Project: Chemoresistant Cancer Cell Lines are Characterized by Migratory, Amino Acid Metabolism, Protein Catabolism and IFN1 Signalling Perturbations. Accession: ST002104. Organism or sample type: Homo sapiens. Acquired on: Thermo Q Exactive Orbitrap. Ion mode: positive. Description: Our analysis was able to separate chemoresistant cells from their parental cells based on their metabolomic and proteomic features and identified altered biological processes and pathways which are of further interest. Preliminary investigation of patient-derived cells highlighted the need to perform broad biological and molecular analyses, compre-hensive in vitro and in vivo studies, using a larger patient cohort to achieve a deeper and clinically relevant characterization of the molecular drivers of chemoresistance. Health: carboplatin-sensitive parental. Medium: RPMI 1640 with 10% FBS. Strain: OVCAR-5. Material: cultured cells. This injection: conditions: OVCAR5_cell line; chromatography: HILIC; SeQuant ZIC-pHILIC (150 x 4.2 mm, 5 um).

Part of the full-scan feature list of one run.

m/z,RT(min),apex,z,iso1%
404.3368,3.42,1.6e7,1,27
701.5586,3.43,7.2e6,-,-
387.3102,3.45,1.6e8,1,25
348.3106,3.45,2.1e7,1,19
376.2589,3.45,1.6e7,-,-
331.2841,3.45,1.2e7,-,-
390.3210,3.45,8.5e6,1,16
747.6119,3.46,1.6e7,-,-
369.2997,3.46,1.2e7,1,31
286.2376,3.46,5.4e6,1,23
704.5752,3.46,4.9e6,-,-
686.5733,3.48,3.3e7,-,-
408.3682,3.48,1.0e7,-,-
685.5767,3.48,7.9e6,-,-
687.5765,3.52,1.4e7,-,-
290.1419,3.52,6.6e6,1,18
658.5424,3.54,4.2e6,-,-
264.2531,3.54,4.2e6,-,-
409.2925,3.55,4.0e6,-,-
688.5796,3.57,4.2e6,-,-
367.1319,3.63,1.2e7,1,22
748.6138,3.63,4.7e6,1,17
773.6245,3.66,5.9e6,1,76
772.6293,3.70,1.1e7,-,-
522.3558,3.70,8.4e6,-,-
353.2662,3.72,5.0e6,-,-
381.2974,3.73,4.1e6,-,-
207.1591,3.78,1.1e8,1,11
224.1856,3.79,8.0e7,1,10
151.0966,3.79,5.7e6,-,-
186.1125,3.82,5.4e6,1,14
335.1058,3.87,1.0e8,1,19
160.0426,3.87,3.3e7,1,6
176.0705,3.87,1.2e7,1,13
357.0877,3.87,5.9e6,1,20
352.1323,3.88,4.2e7,1,21
340.2593,3.90,2.8e7,2,45
212.0951,3.91,1.1e7,1,9
496.3399,3.91,7.8e6,-,-
172.0969,3.94,1.2e7,1,13
587.4887,4.05,1.3e7,-,-
244.1907,4.05,6.7e6,1,15
309.1266,4.07,1.1e8,1,18
558.4538,4.07,5.0e7,1,34
557.4570,4.07,1.4e7,-,-
586.4854,4.16,3.5e7,-,-
410.3263,4.16,2.5e7,1,28
185.1537,4.16,1.3e7,1,11
220.1907,4.16,7.8e6,1,14
203.1642,4.16,6.1e6,1,14
167.1431,4.16,6.0e6,-,-
357.2786,4.16,5.1e6,1,31
430.3335,4.16,4.5e6,1,23
585.4886,4.17,8.7e6,-,-
388.2537,4.19,5.2e6,1,21
680.5186,4.29,5.9e6,-,-
190.0897,4.34,2.4e7,1,10
344.2275,4.35,7.4e6,1,18
259.2201,4.35,6.8e6,-,-
202.0889,4.44,6.5e6,-,-
471.3735,4.44,5.5e6,1,17
281.0953,4.47,5.6e7,1,12
340.2594,4.47,3.4e7,2,43
244.2012,4.49,4.0e7,-,-
352.1323,4.49,3.7e7,1,21
454.3468,4.49,1.6e7,1,16
180.1020,4.50,4.1e7,1,11
176.0742,4.50,3.3e7,1,7
256.1755,4.50,1.6e7,-,-
300.2021,4.50,1.3e7,2,24
325.1214,4.50,1.3e7,1,17
239.1490,4.50,1.3e7,-,-
240.1231,4.50,8.8e6,-,-
402.2328,4.50,4.1e6,-,-
194.0813,4.52,8.5e7,1,11
204.1231,4.52,2.9e7,1,10
599.4015,4.52,2.8e7,1,35
195.1229,4.52,1.1e7,-,-
236.1856,4.52,8.9e6,-,-
425.1377,4.52,6.9e6,-,-
252.1442,4.52,6.6e6,-,-
190.0535,4.52,6.5e6,-,-
616.4277,4.52,6.5e6,-,-
314.1810,4.52,6.0e6,-,-
219.1591,4.52,5.5e6,-,-
217.1071,4.52,5.5e6,-,-
372.2491,4.52,4.7e6,-,-
238.1074,4.52,4.3e6,-,-
158.1176,4.52,4.3e6,-,-
235.1178,4.52,4.0e6,-,-
358.2075,4.52,4.0e6,-,-
227.1754,4.53,1.7e8,1,14
456.1259,4.53,2.1e7,1,19
162.0585,4.53,7.2e6,-,-
462.3490,4.58,5.2e6,2,44
481.2114,4.61,4.0e6,1,27
373.2330,4.67,1.6e8,1,22
192.0690,4.70,7.8e6,1,10
349.2643,4.73,8.8e6,2,42
615.4032,4.75,6.5e6,-,-
214.0907,4.76,4.3e6,-,-
174.0761,4.85,7.7e6,1,10
171.1129,4.85,7.6e6,-,-
234.0770,4.85,6.6e6,-,-
128.0707,4.87,5.4e6,1,7
212.0951,4.91,9.4e7,1,8
246.1699,4.91,1.1e7,1,14
121.9663,5.08,6.7e6,-,-
144.9701,5.08,4.3e6,-,-
145.0011,5.08,4.2e6,-,-
105.9537,5.09,1.5e7,1,2
144.9822,5.11,6.4e8,1,4
233.9147,5.11,1.4e8,-,-
114.0915,5.11,3.8e7,1,7
118.0864,5.11,7.1e6,-,-
237.9111,5.13,3.0e7,-,-
144.9914,5.17,5.5e6,-,-
103.9555,5.19,3.0e7,1,3
147.9835,5.19,1.3e7,-,-
236.9170,5.20,7.0e6,-,-
160.0758,5.22,8.7e6,-,-
144.9868,5.23,8.7e6,-,-
145.9792,5.23,4.8e6,-,-
234.9189,5.31,7.6e6,-,-
353.1162,5.40,1.1e7,1,21
235.9129,5.59,1.2e8,-,-
192.8875,5.59,8.2e6,-,-
325.8488,5.91,6.0e6,-,-
283.8177,5.91,5.4e6,-,-
194.8857,5.96,7.7e6,-,-
281.8195,5.96,4.2e6,-,-
324.8454,6.10,8.9e7,-,-
322.8472,6.10,6.7e7,1,7
326.8436,6.10,4.1e7,1,7
413.7781,6.10,3.7e7,-,-
415.7763,6.10,2.4e7,-,-
144.9632,6.19,4.0e6,-,-
417.7746,6.32,7.7e6,-,-
411.7799,6.53,2.1e7,-,-
502.7112,6.53,1.5e7,1,12
506.7077,6.53,6.0e6,-,-
504.7093,6.61,1.4e7,-,-
500.7131,6.70,6.8e6,1,13
387.2486,6.94,4.4e6,-,-
593.6421,6.96,5.5e6,-,-
591.6438,6.97,5.5e6,-,-
340.2592,7.00,2.1e8,2,40
453.8452,7.04,1.4e7,1,11
453.3434,7.05,3.8e8,1,27
679.5105,7.05,1.9e8,1,42
470.3701,7.05,1.2e8,1,28
244.2011,7.05,7.9e6,-,-
701.4930,7.05,7.8e6,1,47
176.0740,7.05,6.2e6,-,-
475.3256,7.05,5.9e6,1,30
696.5373,7.07,4.1e7,1,42
227.1753,7.08,5.7e8,1,13
352.1322,7.08,2.0e7,1,16
281.0953,7.08,1.9e7,1,15
151.0965,7.08,9.0e6,-,-
204.1229,7.08,6.6e6,-,-
168.1231,7.08,5.4e6,-,-
524.2654,7.10,1.2e7,-,-
298.0964,7.11,5.5e8,1,13
355.0630,7.11,9.6e7,1,23
194.0812,7.11,9.3e7,1,10
136.0613,7.11,2.5e7,1,5
134.0812,7.11,2.5e7,1,3
162.0583,7.11,2.1e7,1,6
174.0548,7.11,1.8e7,-,-
491.1710,7.11,1.7e7,-,-
360.0180,7.11,7.5e6,-,-
652.1533,7.11,5.6e6,-,-
279.0909,7.11,5.3e6,-,-
181.1084,7.11,4.7e6,-,-
123.0553,7.13,2.9e8,1,7
176.0376,7.13,3.5e7,1,7
174.0761,7.13,3.1e7,1,10
192.0689,7.13,2.6e7,-,-
128.0707,7.13,2.0e7,1,7
180.0655,7.13,2.0e7,-,-
206.0845,7.13,8.0e6,-,-
599.4009,7.13,6.9e6,-,-
425.1372,7.13,6.4e6,-,-
205.0640,7.13,6.3e6,-,-
114.0550,7.13,5.3e6,-,-
471.1655,7.13,5.1e6,-,-
144.0655,7.13,5.0e6,-,-
167.0928,7.14,1.8e8,1,8
148.0427,7.14,1.3e8,1,5
263.0958,7.14,1.1e7,1,12
152.0498,7.16,5.6e6,-,-
252.1090,7.16,5.5e6,-,-
246.1698,7.17,1.5e8,1,13
456.1258,7.29,1.6e7,1,24
127.0390,7.29,4.8e6,-,-
244.1543,7.46,6.4e6,1,14
234.0770,7.49,6.2e6,-,-
146.0271,7.54,7.2e6,-,-
271.0746,7.58,7.6e6,1,12
170.0812,7.72,2.0e8,1,9
152.0707,7.72,1.1e7,1,12
137.0459,7.73,4.7e6,-,-
615.4031,7.84,1.3e7,1,38
232.1543,7.86,5.9e7,1,13
168.0655,7.87,1.3e7,1,10
150.0550,7.87,4.0e6,-,-
481.2113,7.90,5.5e6,1,25
220.0819,8.31,9.4e6,1,10
268.1039,8.39,7.7e6,-,-
180.0656,8.43,1.8e7,1,11
191.0485,8.43,1.5e7,1,8
229.2720,8.43,1.3e7,1,9
176.0377,8.43,1.2e7,-,-
242.0999,8.43,1.1e7,1,11
88.0216,8.52,4.3e6,-,-
220.1179,8.54,2.4e8,1,11
228.2685,8.54,7.5e7,-,-
136.0230,8.54,5.7e6,-,-
135.0305,8.54,5.3e6,-,-
214.0821,8.54,4.4e6,-,-
134.0271,8.58,1.3e8,-,-
138.0342,8.58,4.4e6,-,-
222.1157,8.60,9.1e7,1,10
574.2249,8.61,1.0e7,1,34
245.0953,8.63,1.1e7,1,12
355.1118,8.64,1.3e7,-,-
160.0424,8.66,4.4e6,-,-
705.2252,8.67,2.9e7,1,36
309.1265,8.67,1.4e7,1,20
258.1083,8.67,6.3e6,1,16
353.1162,8.69,3.1e8,1,19
597.2054,8.69,4.2e6,-,-
198.0874,8.70,5.5e7,1,9
727.2074,8.70,8.1e6,-,-
375.0982,8.78,1.0e7,1,21
370.1541,8.84,6.3e6,-,-
144.9917,8.84,4.5e6,-,-
290.1233,8.93,1.5e7,-,-
219.1423,8.93,6.4e6,-,-
218.1387,8.98,5.3e7,-,-
234.9189,8.99,6.9e6,-,-
236.9171,8.99,6.1e6,-,-
136.0619,8.99,5.8e6,-,-
144.9940,8.99,4.0e6,-,-
146.0812,9.02,1.8e7,1,7
192.8876,9.02,7.7e6,-,-
132.0656,9.04,1.7e7,1,7
145.0017,9.05,4.2e6,-,-
112.0870,9.05,4.0e6,-,-
241.1546,9.10,4.2e6,1,16
171.0765,9.11,9.7e6,-,-
373.2331,9.19,3.8e7,1,21
229.1547,9.19,4.8e6,1,15
166.0725,9.25,8.4e6,1,10
114.0548,9.26,6.4e6,-,-
289.0467,9.29,7.1e7,1,8
115.0636,9.29,1.0e7,1,7
305.9472,9.29,5.9e6,-,-
114.0663,9.31,8.1e8,1,5
227.1251,9.31,4.7e7,1,8
217.0145,9.31,2.1e7,1,7
307.9452,9.31,5.8e6,-,-
396.8778,9.31,4.3e6,-,-
325.1538,9.34,7.4e6,1,17
114.0730,9.34,6.6e6,-,-
114.0825,9.34,5.1e6,-,-
145.0017,9.46,4.9e6,-,-
144.9822,9.49,5.4e8,-,-
146.9804,9.49,2.4e8,-,-
233.9148,9.49,1.3e8,-,-
235.9129,9.49,1.2e8,-,-
103.9555,9.49,2.7e7,-,-
237.9111,9.49,2.6e7,-,-
141.0660,9.58,9.5e6,-,-
214.0908,9.61,7.8e6,1,12
262.1647,9.61,5.4e6,1,18
120.0809,9.63,7.2e7,-,-
162.0761,9.63,4.6e6,-,-
377.1739,9.66,6.3e6,-,-
166.0863,9.67,3.1e8,1,10
176.1136,9.67,4.8e7,-,-
121.0842,9.67,6.8e6,-,-
105.9537,9.69,1.3e7,-,-
129.1047,9.69,8.6e6,-,-
190.0711,9.70,1.6e7,1,9
144.0657,9.70,5.5e6,-,-
147.9836,9.79,1.1e7,-,-
121.9663,9.81,5.8e6,-,-
144.9941,9.81,4.4e6,-,-
145.9854,9.82,2.5e7,-,-
228.0978,9.84,7.8e6,1,11
130.1591,9.88,1.2e7,-,-
171.1129,9.88,7.0e6,-,-
86.0965,9.93,4.9e6,-,-
221.0919,10.13,4.9e6,-,-
115.0867,10.16,1.9e7,-,-
132.1101,10.20,6.2e6,-,-
132.1123,10.22,8.0e6,-,-
132.1155,10.22,5.2e6,-,-
204.1231,10.23,3.6e8,1,10
132.0938,10.23,7.1e6,-,-
132.0820,10.23,5.7e6,-,-
92.1104,10.25,5.3e6,-,-
132.1019,10.26,1.2e9,1,7
87.0999,10.26,4.2e6,-,-
133.0993,10.26,4.2e6,-,-
139.1191,10.28,9.4e7,-,-
261.1443,10.32,2.5e7,-,-
132.1183,10.32,6.1e6,-,-
173.1284,10.32,4.2e6,-,-
134.1058,10.32,4.2e6,-,-
209.0921,10.34,2.0e7,1,12
130.0500,10.45,8.6e8,1,6
259.0923,10.45,3.0e8,1,12
171.0765,10.45,1.5e7,1,8
152.0319,10.45,1.2e7,-,-
281.0743,10.48,6.3e6,-,-
130.0421,10.48,5.7e6,-,-
797.2439,10.48,5.1e6,1,34
162.0762,10.52,2.2e7,1,6
261.0865,10.52,7.6e6,1,10
141.0660,10.52,4.8e6,-,-
239.1060,10.54,3.1e7,1,8
130.0863,10.61,1.2e7,-,-
370.2005,10.61,4.0e6,-,-
164.0919,10.64,4.2e6,-,-
132.1158,10.70,4.7e6,-,-
212.0594,10.72,5.0e6,-,-
118.0981,10.72,4.7e6,-,-
86.0965,10.73,6.1e7,-,-
343.1894,10.73,1.2e7,-,-
118.0864,10.75,1.1e9,1,5
132.0939,10.75,8.3e6,-,-
343.1540,10.75,7.5e6,1,16
221.0346,10.75,7.4e6,1,9
132.1124,10.75,6.8e6,-,-
118.0936,10.78,8.1e6,-,-
118.1027,10.79,6.6e6,-,-
132.1213,10.79,5.5e6,-,-
134.1058,10.79,4.3e6,-,-
118.0951,10.81,7.8e6,-,-
118.0693,10.81,5.5e6,-,-
132.0820,10.81,4.8e6,-,-
118.0749,10.81,4.0e6,-,-
118.0722,10.85,6.1e6,-,-
132.0852,10.85,5.0e6,-,-
180.1156,10.85,4.1e6,-,-
121.0721,10.90,3.4e7,1,2
148.0605,10.98,1.7e7,1,6
119.0552,11.05,1.1e7,-,-
411.7800,11.07,5.2e6,-,-
228.0979,11.08,4.3e6,-,-
104.0530,11.10,7.5e6,-,-
150.0584,11.11,3.6e8,1,5
133.0319,11.11,4.9e7,1,7
156.0721,11.11,2.9e7,-,-
253.0066,11.11,2.9e7,1,8
211.9800,11.11,7.9e6,-,-
361.1459,11.11,7.5e6,-,-
415.7765,11.11,7.1e6,1,10
250.0509,11.20,4.4e6,-,-
204.1343,11.31,6.2e6,1,9
157.0609,11.32,1.2e7,1,9
188.0707,11.32,9.5e6,-,-
224.1281,11.32,4.4e6,-,-
192.1384,11.34,1.2e7,1,13
200.1047,11.34,7.8e6,-,-
218.1282,11.35,2.6e7,-,-
205.0973,11.37,2.6e7,1,14
234.0772,11.39,3.1e7,1,9
204.0868,11.45,4.4e6,-,-
194.0483,11.48,1.2e7,-,-
244.0928,11.64,5.1e6,1,9
119.0163,11.64,4.3e6,-,-
148.0969,11.73,3.5e7,1,7
104.0708,11.79,1.6e7,1,5
182.0483,11.81,7.3e6,1,7
267.0586,11.85,5.6e6,1,10
130.0864,11.91,7.5e6,-,-
147.0652,11.91,5.0e6,-,-
129.0547,11.91,4.5e6,-,-
214.0908,12.10,1.1e7,-,-
118.0864,12.11,3.0e8,1,6
124.1002,12.11,4.7e7,-,-
212.0873,12.11,4.0e6,-,-
133.0608,12.14,6.7e6,-,-
212.0951,12.16,2.5e8,1,8
329.1741,12.16,5.0e6,1,18
189.1235,12.17,1.4e7,1,11
402.1438,12.17,1.3e7,1,20
327.1582,12.29,2.5e7,1,14
116.0367,12.29,7.1e6,-,-
116.0531,12.31,1.1e7,-,-
116.1035,12.32,1.1e7,-,-
221.0171,12.34,6.1e6,1,12
116.0557,12.35,2.4e7,-,-
116.0873,12.35,2.2e7,-,-
116.0383,12.37,1.3e7,-,-
116.1011,12.37,7.5e6,-,-
